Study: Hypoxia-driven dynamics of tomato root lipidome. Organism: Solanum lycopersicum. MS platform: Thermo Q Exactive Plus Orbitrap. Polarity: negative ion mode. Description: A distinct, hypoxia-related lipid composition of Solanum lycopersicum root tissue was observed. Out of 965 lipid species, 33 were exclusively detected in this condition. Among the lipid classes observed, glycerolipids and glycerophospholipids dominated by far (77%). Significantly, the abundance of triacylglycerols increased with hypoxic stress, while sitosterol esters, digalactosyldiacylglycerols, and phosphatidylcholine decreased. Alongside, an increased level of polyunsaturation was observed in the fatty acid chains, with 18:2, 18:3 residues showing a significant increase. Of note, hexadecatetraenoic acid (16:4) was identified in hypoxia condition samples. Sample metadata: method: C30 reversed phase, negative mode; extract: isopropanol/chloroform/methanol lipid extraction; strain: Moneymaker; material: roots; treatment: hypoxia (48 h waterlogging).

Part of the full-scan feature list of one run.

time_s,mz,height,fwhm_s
475,274.8960,9.5e4,88
475,179.8915,6.1e4,32
475,242.9057,6.0e4,53
477,115.8796,1.1e5,11
477,112.9977,6.6e4,21
477,116.8869,6.2e4,13
477,158.9107,5.6e4,13
477,203.8832,5.3e4,89
479,160.8916,1.2e5,94
480,257.9086,1.7e5,101
480,112.9459,9.1e4,11
482,121.0282,2.5e5,51
485,213.9103,2.3e5,133
485,144.9283,1.1e5,168
485,146.9302,9.9e4,120
487,100.9246,5.0e5,44
487,228.8535,8.7e4,37
487,119.9334,5.2e4,40
488,610.4092,9.9e4,21
488,116.8861,7.7e4,88
488,301.9041,7.4e4,57
488,100.9447,6.4e4,147
488,144.9303,5.1e4,35
490,115.8786,1.5e5,18
490,144.8655,1.0e5,64
491,627.4479,1.8e5,8
493,130.9278,3.8e5,66
493,605.4064,2.1e5,18
493,204.8820,7.5e4,100
493,112.9976,5.9e4,8
493,200.8840,5.4e4,81
495,115.9605,1.3e5,34
495,158.9677,1.0e5,40
495,115.9405,8.0e4,109
495,116.9689,6.9e4,24
496,144.9166,1.1e5,32
496,499.3640,7.5e4,21
496,583.1368,4.9e4,40
498,295.2281,5.0e4,11
499,100.9246,4.7e5,27
499,145.0495,4.1e5,162
499,144.9169,1.0e5,32
499,116.9238,9.3e4,26
499,112.9977,7.0e4,10
501,580.3624,3.7e5,11
501,527.3954,9.2e4,8
501,792.4825,8.9e4,18
501,563.3566,4.9e4,21
503,449.3640,2.6e5,10
504,522.3567,4.7e5,11
506,144.9166,8.7e4,42
506,116.9315,7.9e4,72
507,734.4775,6.2e4,11
509,115.8797,1.0e5,8
509,113.0239,9.7e4,14
509,840.5397,6.1e4,35
511,923.5059,1.0e5,13
512,513.3797,1.4e5,18
512,744.4824,5.6e4,13
514,206.8828,8.8e4,122
515,641.4639,3.4e5,18
515,112.9809,1.4e5,29
517,113.0230,2.0e5,18
517,327.2907,1.8e5,14
517,729.1785,1.3e5,8
517,127.0388,7.8e4,18
517,322.7978,5.0e4,29
519,695.4742,7.8e4,18
520,100.9245,4.3e5,16
520,514.3834,5.2e4,16
522,112.9977,7.6e4,22
522,331.8289,6.6e4,10
522,704.4303,5.7e4,6
522,567.3673,5.1e4,8
523,461.3641,6.9e4,14
525,332.8267,1.1e5,42
525,564.3670,7.9e4,8
528,399.3482,1.1e5,11
530,112.9802,1.6e5,54
530,158.9674,1.2e5,18
530,159.0387,9.2e4,40
530,639.4484,5.3e4,13
531,336.8558,1.6e5,29
533,542.1647,1.1e5,13
535,226.9782,3.9e5,42
535,160.9174,2.7e5,310
535,280.8984,7.9e4,16
535,794.4983,6.7e4,13
536,100.9245,4.4e5,6
536,528.3988,1.6e5,16
536,158.9678,1.3e5,39
536,248.9604,1.2e5,13
536,283.2644,1.2e5,13
536,333.8561,9.4e4,144
536,116.9238,9.1e4,22
536,338.8577,7.5e4,21
536,116.8865,6.9e4,32
538,134.9206,2.4e5,144
538,593.4062,2.3e5,14
538,218.8775,2.0e5,14
538,113.0237,1.6e5,11
538,158.9814,1.5e5,109
538,187.8881,1.4e5,18
538,115.8793,1.2e5,32
538,159.0407,1.0e5,22
538,158.9101,9.6e4,26
538,330.8571,9.2e4,136
538,329.2701,9.0e4,14
538,158.9898,6.9e4,13
538,307.9044,6.1e4,51
538,399.1845,5.7e4,10
538,249.1318,5.2e4,11
539,112.9802,1.8e5,29
539,115.9152,1.5e5,31
539,643.1789,1.4e5,21
539,188.8871,1.3e5,21
539,334.8548,1.1e5,99
539,644.1806,1.0e5,19
539,536.3724,1.0e5,16
539,192.8897,8.2e4,18
539,335.8563,7.5e4,80
539,186.8873,7.0e4,39
539,144.9175,6.5e4,11
539,102.9321,5.4e4,88
539,260.9163,5.3e4,35
539,629.1269,5.1e4,16
541,112.9454,1.5e5,51
543,619.4217,3.8e5,18
543,394.2752,1.5e5,10
544,527.3954,4.8e5,16
547,683.4744,2.1e5,19
549,655.4428,5.1e4,19
551,620.4251,1.3e5,18
551,158.9106,7.2e4,24
552,127.0388,1.1e5,45
552,157.9000,1.0e5,147
552,399.3482,9.4e4,10
552,193.9309,9.2e4,10
554,144.8667,5.8e4,16
556,837.4830,1.6e5,6
556,257.9085,1.3e5,34
556,332.8554,6.7e4,18
557,237.0802,6.7e4,21
557,197.8560,6.2e4,26
559,853.4878,4.2e5,8
559,303.8986,4.2e5,34
559,199.8504,3.9e5,32
559,332.8266,1.1e5,27
559,116.9681,5.9e4,32
560,113.0229,2.1e5,37
560,653.4638,6.0e4,11
560,154.9731,5.0e4,10
562,794.4982,3.7e5,11
562,121.0282,2.9e5,91
562,594.3780,2.1e5,13
562,112.9978,7.9e4,39
564,417.8760,1.2e5,29
564,116.9311,6.7e4,48
564,111.0074,5.8e4,45
567,789.4799,4.1e5,13
567,127.0025,5.1e4,50
568,608.3936,1.8e5,11
570,669.4589,1.8e5,14
570,633.4372,6.4e4,16
572,200.8512,1.0e5,32
572,244.8486,5.8e4,35
573,697.4897,2.5e5,13
573,115.8790,1.1e5,16
573,842.5554,4.9e4,26
575,202.8567,5.7e4,8
576,112.9455,1.6e5,59
576,341.3063,1.4e5,10
576,198.9411,4.9e4,10
578,134.8934,5.5e5,35
578,607.4220,1.6e5,13
578,112.9875,1.3e5,43
578,127.0388,8.4e4,56
580,113.0236,2.1e5,22
581,706.4457,2.4e5,14
581,112.9804,1.7e5,58
581,261.9142,1.1e5,143
581,144.9794,7.2e4,80
583,130.9278,3.2e5,51
583,148.9379,9.8e4,29
583,765.4716,7.4e4,6
583,191.1071,4.9e4,36
586,112.9803,1.6e5,29
586,805.1961,1.5e5,19
586,144.9164,7.7e4,67
588,193.0863,7.7e4,90
588,116.9689,5.9e4,11
588,655.4797,5.0e4,13
589,113.0230,1.8e5,10
589,407.1690,7.1e4,22
591,683.4743,3.9e5,14
591,619.4218,2.7e5,16
591,112.9977,7.4e4,30
593,144.9169,7.9e4,56
594,796.5138,2.2e5,14
594,115.8794,1.4e5,24
